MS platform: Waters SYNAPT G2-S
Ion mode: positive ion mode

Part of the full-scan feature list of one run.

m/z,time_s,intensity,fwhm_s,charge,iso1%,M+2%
139.958,328,1.2e2,4,-,-,-
89.053,328,1.1e2,8,-,-,-
199.091,328,8.9e1,4,-,-,-
192.945,328,2.8e2,3,-,-,-
214.914,329,3.8e2,9,-,-,-
182.958,329,2.4e2,7,-,-,-
161.008,329,2.2e2,4,-,-,-
144.987,329,1.9e2,3,-,-,-
99.963,329,1.7e2,5,-,-,-
131.924,329,1.6e2,20,-,-,-
275.111,329,1.0e2,6,-,-,-
161.006,330,1.9e2,10,-,-,-
293.108,330,1.3e2,7,-,-,-
130.059,330,1.0e2,7,-,-,-
103.949,332,1.3e2,5,-,-,-
236.938,332,1.4e2,6,-,-,-
178.119,332,1.2e2,5,-,-,-
122.091,332,8.4e1,6,-,-,-
413.276,332,2.5e2,2,-,-,-
214.139,332,2.3e2,5,-,-,-
197.124,332,2.0e2,3,-,-,-
158.956,332,1.3e2,9,-,-,-
166.954,333,2.5e2,6,-,-,-
151.916,333,2.3e2,11,-,-,-
208.942,333,2.1e2,4,-,-,-
144.976,333,1.3e2,4,-,-,-
145.030,333,1.9e2,5,-,-,-
383.264,333,1.4e2,4,-,-,-
184.990,333,1.3e2,6,-,-,-
233.077,333,8.4e1,3,-,-,-
284.237,334,1.7e2,3,-,-,-
134.936,334,1.5e2,8,-,-,-
302.083,334,1.0e2,4,-,-,-
193.927,334,9.7e1,5,-,-,-
192.156,334,4.1e2,6,-,-,-
192.943,334,2.9e2,3,-,-,-
184.880,334,1.5e2,13,-,-,-
199.091,334,1.4e2,6,-,-,-
122.054,334,1.0e2,9,-,-,-
181.106,334,1.6e2,5,-,-,-
225.107,334,1.4e2,4,-,-,-
140.997,334,1.1e2,9,-,-,-
139.956,334,9.6e1,6,-,-,-
156.957,335,9.5e1,7,-,-,-
209.923,335,1.3e2,4,-,-,-
127.974,335,1.2e2,4,-,-,-
140.063,336,2.3e2,6,-,-,-
109.963,336,1.6e2,4,-,-,-
124.950,336,1.3e2,6,-,-,-
131.923,336,1.1e2,4,-,-,-
194.115,337,3.2e2,4,-,-,-
156.039,337,3.1e2,3,-,-,-
192.937,337,2.8e2,6,-,-,-
173.044,337,2.6e2,2,-,-,-
172.128,337,2.6e2,3,-,-,-
199.146,337,1.4e2,5,-,-,-
182.957,337,3.3e2,4,-,-,-
284.294,337,1.4e2,6,-,-,-
89.933,338,1.9e2,6,-,-,-
135.986,338,1.5e2,4,-,-,-
181.103,338,1.3e2,6,-,-,-
170.973,338,3.3e2,11,-,-,-
149.018,338,2.9e2,4,-,-,-
112.950,338,2.1e2,8,-,-,-
111.963,338,1.4e2,2,-,-,-
220.930,338,1.2e2,2,-,-,-
218.105,338,9.3e1,4,-,-,-
116.970,339,2.1e2,8,-,-,-
127.973,339,1.7e2,9,-,-,-
92.960,339,1.6e2,1,-,-,-
236.936,339,1.3e2,6,-,-,-
233.078,339,1.3e2,3,-,-,-
102.007,339,4.1e2,5,-,-,-
239.149,339,8.6e1,3,-,-,-
191.937,340,3.6e2,5,-,-,-
190.929,340,3.1e2,15,-,-,-
209.926,341,3.6e2,7,-,-,-
174.144,341,1.7e2,6,-,-,-
136.925,341,1.5e2,3,-,-,-
183.108,341,2.6e2,11,-,-,-
229.140,341,1.9e2,10,-,-,-
211.092,341,1.6e2,5,-,-,-
184.991,341,1.0e2,7,-,-,-
140.956,341,8.7e1,3,-,-,-
114.961,342,2.5e2,5,-,-,-
201.884,342,1.6e2,12,-,-,-
199.179,342,1.6e2,5,-,-,-
195.999,342,1.1e2,6,-,-,-
97.984,342,1.0e2,5,-,-,-
307.860,342,1.1e2,6,-,-,-
118.059,344,1.7e2,9,-,-,-
135.075,344,1.4e2,6,-,-,-
136.916,344,1.2e2,8,-,-,-
144.988,344,1.2e2,8,-,-,-
166.954,344,1.1e2,9,-,-,-
215.122,344,9.8e1,5,-,-,-
192.143,345,1.8e2,7,-,-,-
158.957,345,1.5e2,5,-,-,-
177.122,345,1.4e2,7,-,-,-
110.003,345,9.6e1,6,-,-,-
